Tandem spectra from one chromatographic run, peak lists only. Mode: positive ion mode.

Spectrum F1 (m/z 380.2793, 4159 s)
> 374.9849 80
> 374.4140 62
> 362.2797 100
> 362.1791 60
> 338.1648 57
> 323.8684 65
> 242.9581 50
> 219.2743 60
> 152.8799 56
> 145.1535 65
> 135.1407 47
> 133.0068 50
> 130.8291 65
> 123.0800 79
> 109.1016 96

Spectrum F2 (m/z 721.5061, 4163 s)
> 704.7522 100
> 703.8169 91
> 702.9088 29
> 686.8418 5
> 685.6531 8
> 679.7426 4
> 677.8378 3
> 675.8824 4
> 663.6243 18
> 662.7534 4
> 661.6984 21
> 661.0653 6
> 655.9099 4
> 645.6733 5
> 634.7653 14
> 633.7970 5
> 595.5706 26
> 533.5032 4
> 469.5250 3
> 465.5095 4

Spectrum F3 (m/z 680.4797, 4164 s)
> 663.7668 100
> 662.7685 29
> 661.7973 8
> 624.5337 4

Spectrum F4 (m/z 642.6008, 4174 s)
> 625.6964 100
> 624.7053 39
> 607.6578 9
> 606.7762 4
> 593.7758 4
> 592.7610 5
> 584.5686 4

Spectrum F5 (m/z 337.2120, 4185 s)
> 319.2638 46
> 319.1990 56
> 288.2641 31
> 277.1717 36
> 272.0248 31
> 249.1438 65
> 239.1281 37
> 221.1164 85
> 217.1422 62
> 181.8496 30
> 137.0083 33
> 136.9688 28
> 136.9621 27
> 135.1167 47
> 135.0844 37
> 123.1168 92
> 123.0800 76
> 121.1001 33
> 109.1008 100
> 97.1016 50
> 97.0805 37
> 97.0649 33
> 95.0858 50

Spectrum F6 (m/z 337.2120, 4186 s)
> 320.2639 13
> 319.2679 100
> 309.2119 7
> 302.2600 5
> 301.2392 8
> 295.2998 19
> 294.2198 3
> 293.2925 6
> 291.2285 13
> 283.2591 6
> 281.2753 5
> 279.1566 11
> 278.1063 3
> 277.1901 50
> 276.1440 4
> 275.3209 3
> 267.2796 7
> 263.1859 3
> 251.2771 3
> 249.2382 13
> 239.2699 3
> 237.0841 7
> 221.1348 4
> 197.1450 4
> 181.1327 5
> 179.1667 6
> 163.2053 4
> 123.0605 6
> 109.0809 6

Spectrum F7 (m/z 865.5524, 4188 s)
> 848.6394 15
> 847.9833 15
> 847.0244 8
> 805.8474 4
> 491.5616 100
> 472.9266 4
> 340.0692 9

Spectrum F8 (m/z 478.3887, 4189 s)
> 470.0879 4
> 462.3002 5
> 461.3448 72
> 460.4899 100
> 459.5406 6
> 458.7844 5
> 443.3825 12
> 442.4182 13
> 437.2906 4
> 436.2598 3
> 434.4418 4
> 433.4808 34
> 421.3518 11
> 420.4372 23
> 419.3089 15
> 418.4005 17
> 417.3920 4
> 404.4029 5
> 391.3906 12
> 355.0579 4
> 311.2173 3
> 293.2783 3
> 288.3217 3
> 286.1658 4
> 269.2780 4
> 177.1862 4
> 168.0535 4
> 113.0746 3

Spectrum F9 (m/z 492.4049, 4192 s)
> 175.1118 100
> 109.1016 61

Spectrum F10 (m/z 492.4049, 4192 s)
> 475.4318 20
> 474.4080 32
> 456.4606 3
> 447.4195 100
> 434.2934 7
> 433.3495 5
> 432.3120 5

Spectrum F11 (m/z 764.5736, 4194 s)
> 748.7156 6
> 747.7914 100
> 746.8530 70
> 746.0809 46
> 729.8115 13
> 728.6007 11
> 722.9795 4
> 721.6526 4
> 706.9037 12
> 705.9357 4
> 704.7385 26
> 703.9630 4
> 687.6284 5
> 678.7770 3
> 677.7886 16
> 676.7734 4
> 663.5516 8
> 645.8557 3
> 624.7379 4
> 623.5963 25
> 579.6763 4
> 577.7252 3
> 551.6818 4
> 547.5676 3
> 537.6368 5
> 521.6477 15
> 519.5746 5
> 509.3408 4
> 507.6762 4
> 493.5318 14
> 491.5331 7
> 479.5667 3
> 467.4364 6
> 465.4629 12
> 425.3562 4
> 385.4351 3

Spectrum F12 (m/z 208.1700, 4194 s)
> 208.1693 100
> 190.1571 1
> 166.1588 1
> 166.1229 1
> 166.0861 1

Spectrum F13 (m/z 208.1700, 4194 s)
> 191.2181 81
> 190.1915 67
> 181.1822 4
> 180.2267 40
> 168.1942 3
> 167.0796 18
> 166.1801 100
> 152.1955 23
> 149.0346 7
> 136.1670 3
> 116.1246 11

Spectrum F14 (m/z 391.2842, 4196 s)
> 373.4433 3
> 279.2278 100
> 261.1255 17
> 167.0818 17
> 149.0476 86
> 113.1452 34

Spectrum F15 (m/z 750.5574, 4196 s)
> 664.6890 54
> 498.8556 50
> 433.1837 52
> 334.1051 53
> 329.8170 49
> 240.2309 45
> 163.1494 53
> 137.1318 65
> 123.1169 72
> 109.1008 100
> 97.1011 100
> 95.0853 89
> 93.8712 41

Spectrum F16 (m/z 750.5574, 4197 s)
> 741.8716 3
> 734.6298 4
> 733.8062 100
> 732.8728 82
> 731.8877 26
> 715.7207 5
> 714.5490 4
> 708.8507 6
> 707.8046 4
> 692.7703 12
> 691.8008 4
> 690.8074 17
> 687.9199 3
> 673.9163 3
> 663.8608 21
> 507.7921 4
> 479.4600 4
> 451.7382 3
> 364.4435 6
> 361.3730 5
> 283.3051 3

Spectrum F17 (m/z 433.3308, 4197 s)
> 210.9499 20
> 208.9529 12
> 154.1203 4
> 149.0234 28
> 98.9843 100

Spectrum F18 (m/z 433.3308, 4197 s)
> 416.3269 24
> 415.3652 44
> 397.3868 3
> 387.4081 6
> 375.1749 9
> 373.1878 11
> 345.2457 3
> 324.0192 3
> 323.0449 33
> 322.0441 4
> 320.9500 41
> 319.0163 9
> 307.1866 20
> 293.2560 25
> 289.1391 100
> 275.1392 97
> 211.0573 11
> 209.0601 5
> 155.1257 3
> 148.9995 18
> 141.0812 62
> 127.0359 57
> 99.0958 15

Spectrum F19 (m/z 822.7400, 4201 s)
> 805.8667 17
> 804.8634 13
> 579.6479 10
> 578.5930 6
> 577.6255 13
> 576.6851 9
> 565.6304 3
> 564.6609 3
> 563.5854 3
> 551.6435 100
> 550.6373 91
> 549.6487 50
> 548.5895 19
> 547.5909 6
> 537.5891 6
> 525.6998 5
> 524.6205 7
> 523.5898 23
> 522.5758 16
> 521.5655 6

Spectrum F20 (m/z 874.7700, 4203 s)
> 858.6832 3
> 857.9321 100
> 857.2908 10
> 839.9562 7
> 603.6652 5
> 602.6607 5
> 601.6751 28
> 600.6725 21
> 599.6425 6
> 578.6539 3
> 577.6484 29
> 576.6713 27
> 575.7044 14
> 574.7052 6

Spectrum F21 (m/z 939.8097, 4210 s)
> 923.8973 3
> 922.9681 23
> 922.1399 100
> 921.4141 47
> 912.1267 7
> 906.1833 4
> 905.1642 6
> 904.2667 13
> 898.0936 7
> 896.9032 5
> 896.1949 7
> 894.0372 8
> 892.8268 6
> 887.0438 4
> 882.0089 13
> 879.9391 38
> 878.8805 4
> 877.9799 6
> 877.0558 6
> 863.8928 6
> 860.0135 4
> 854.6932 6
> 852.1543 7
> 843.0923 4
> 841.1104 5
> 836.8583 3
> 827.1558 4
> 825.6473 5
> 824.2566 5
> 821.8159 4
> 814.0596 4
> 807.9047 4
> 695.8796 3
> 655.6862 4
> 636.8846 3
> 603.7739 5

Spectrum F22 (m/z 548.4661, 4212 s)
> 123.1168 69
> 121.1011 44
> 109.1013 71
> 97.1012 60
> 95.0855 100

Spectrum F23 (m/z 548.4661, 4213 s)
> 531.5728 91
> 530.6251 100
> 529.6491 18
> 489.6978 12
> 488.5056 15
> 311.2546 8
> 296.1325 8

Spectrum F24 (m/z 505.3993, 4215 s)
> 497.3048 8
> 487.5805 100
> 475.3300 3
> 470.5676 7
> 469.5504 13
> 461.5251 4
> 459.4819 5
> 455.7515 8
> 449.4999 5
> 447.5132 15
> 445.3566 11
> 431.4203 9
> 429.4687 4
> 405.4009 4
> 395.3186 7
> 391.4750 4
> 381.4442 4
> 379.4442 5
> 353.0661 4
> 351.4355 5
> 319.2651 4
> 318.2717 3
> 301.3599 5
> 297.3408 3
> 283.2498 4
> 253.2368 7
> 123.1490 3
> 109.1312 5

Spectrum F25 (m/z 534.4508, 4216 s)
> 95.0856 100

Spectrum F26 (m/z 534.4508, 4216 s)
> 525.7833 13
> 517.5400 100
> 516.6050 95
> 515.9293 23
> 499.5139 16
> 476.5625 11
> 474.5192 21
> 447.2844 21

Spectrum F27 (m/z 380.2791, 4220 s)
> 364.3101 5
> 363.3063 48
> 362.2969 100
> 351.3626 5
> 345.3442 8
> 344.3707 7
> 339.3120 4
> 338.2556 12
> 337.2930 5
> 336.3109 4
> 335.3842 5
> 334.2790 3
> 332.3622 4
> 324.2167 6
> 323.2044 8
> 322.2270 15
> 321.2529 29
> 320.2676 24
> 319.2655 4
> 293.2538 4
> 292.2703 8
> 291.2536 5
> 268.3170 3
> 266.2037 3
> 249.1982 5
> 224.2790 4
> 209.1226 3

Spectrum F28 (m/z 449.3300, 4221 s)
> 433.3870 9
> 432.3362 39
> 431.4128 100
> 413.4260 12
> 407.1636 8
> 405.4804 6
> 403.2653 4
> 396.1911 4
> 391.2380 19
> 389.2589 4
> 379.1060 5
> 375.4404 4
> 373.3185 6
> 367.4208 4
> 363.4265 6
> 349.3989 4
> 344.3068 4
> 340.3445 6
> 327.1190 4
> 311.3035 4
> 309.3138 33
> 308.3433 20
> 307.3511 14
> 303.2059 3
> 295.2828 5
> 291.2230 82
> 290.2201 91
> 289.2055 38
> 166.1711 4
> 150.0868 6
> 149.0896 3
> 142.1655 54
> 141.1473 83
> 123.1306 5
> 122.0751 4
> 111.0477 9

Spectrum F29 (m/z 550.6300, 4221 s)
> 550.8900 1
> 550.8517 1
> 550.8154 1
> 550.7747 1
> 550.6285 100
> 550.5358 50
> 550.4398 1
> 549.5233 16

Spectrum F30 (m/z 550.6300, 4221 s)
> 533.5896 100
> 532.5764 89

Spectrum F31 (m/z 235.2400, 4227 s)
> 132.1381 4
> 118.1226 100

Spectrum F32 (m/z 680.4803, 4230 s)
> 664.5052 3
> 663.7220 100
> 662.7569 51
> 661.7780 18
> 624.6099 5
> 614.8207 4
> 613.8135 3

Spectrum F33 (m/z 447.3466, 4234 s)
> 307.2004 29
> 289.1229 100
> 149.0180 6
> 141.1041 72
> 99.0980 17
> 85.0971 21

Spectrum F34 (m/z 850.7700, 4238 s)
> 833.8942 31
> 832.9218 4
> 815.8009 4
> 605.6928 15
> 604.6567 11
> 579.6237 43
> 578.6226 35
> 577.6229 100
> 576.6714 73
> 575.6559 20
> 553.6206 27
> 552.6136 23
> 551.6348 62
> 550.6140 51
> 549.6305 16

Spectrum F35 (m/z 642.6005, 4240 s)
> 642.5947 100
> 625.5978 1
> 624.6555 1
> 624.5558 2
> 592.5886 1
> 255.2356 1
> 208.1229 1
> 207.1175 1
> 175.0568 1
> 163.1476 1
> 151.1483 1
> 149.1321 1
> 137.1336 1
> 135.1162 1
> 123.1171 2
> 111.1168 2
> 109.1010 2
> 97.1010 2
> 95.0856 2

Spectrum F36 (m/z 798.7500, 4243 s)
> 781.8284 39
> 780.8300 52
> 765.6134 6
> 740.8202 10
> 739.7043 4
> 738.6781 9
> 711.7780 7
> 710.8060 3
> 581.6244 7
> 580.7312 5
> 553.6139 47
> 552.6306 47
> 551.6893 11
> 539.6979 18
> 538.6049 18
> 537.6703 4
> 525.6053 100
> 524.5856 82
> 523.6163 28
> 511.6089 6
> 497.6786 19
> 496.5132 12
> 495.5356 4

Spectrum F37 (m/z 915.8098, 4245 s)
> 898.9713 31
> 898.0410 100
> 897.1173 35
> 885.6025 5
> 881.9283 4
> 881.0220 7
> 880.1837 11
> 879.5405 6
> 873.9899 3
> 872.9857 3
> 869.2041 4
> 857.9386 12
> 856.8020 6
> 855.8771 29
> 855.2560 5
> 853.9019 6
> 852.4164 4
> 841.8616 3
> 839.5020 3
> 837.9209 9
> 827.8026 6
> 817.9360 5
> 816.9012 4
> 815.4423 6
> 798.0217 5
> 785.8297 4
> 782.1108 4
> 673.9676 4
> 659.7386 5
> 658.8887 8
> 633.7056 7
> 631.8518 6
> 630.8489 5
> 607.7058 3
> 565.7872 4
> 469.4513 3

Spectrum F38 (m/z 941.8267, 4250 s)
> 933.2528 5
> 925.1074 16
> 924.1041 100
> 923.2809 32
> 914.0580 5
> 906.9761 4
> 905.9115 15
> 899.9242 4
> 896.1991 5
> 883.8987 15
> 882.8270 5
> 881.8541 23
> 880.4153 4
> 878.6582 5
> 867.8441 3
> 849.5098 4
> 844.2399 4
> 841.9050 3
> 823.6240 3
> 811.7860 3
> 787.8452 3
> 769.2311 4
> 685.6604 3
> 629.6132 3
> 621.7585 3
> 601.6506 4
> 467.4784 3

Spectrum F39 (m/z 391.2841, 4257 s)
> 279.2146 100
> 261.2088 17
> 167.0861 17
> 149.0529 92
> 113.1401 39

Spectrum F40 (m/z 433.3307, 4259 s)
> 210.9497 17
> 208.9531 14
> 154.1206 3
> 149.0234 22
> 123.1177 3
> 98.9843 100

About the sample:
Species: Mus musculus; MERS coronavirus
MS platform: LTQ Orbitrap Velos
Preparation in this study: MPLEx chloroform/methanol extraction of lung homogenate; lipid (organic) phase analysed by LC-MS/MS on an LTQ Orbitrap Velos, positive mode, HSS T3 column.
Method: lipidomics LC-MS/MS positive mode, LTQ Orbitrap Velos, HSS T3
Dose: 5x10^4 pfu
Time: day 7
Strain: C57BL/6J-hDPP4
Treatment: icMERS-CoV MA1 infection, 5x10^4 pfu
Material: lung
Title: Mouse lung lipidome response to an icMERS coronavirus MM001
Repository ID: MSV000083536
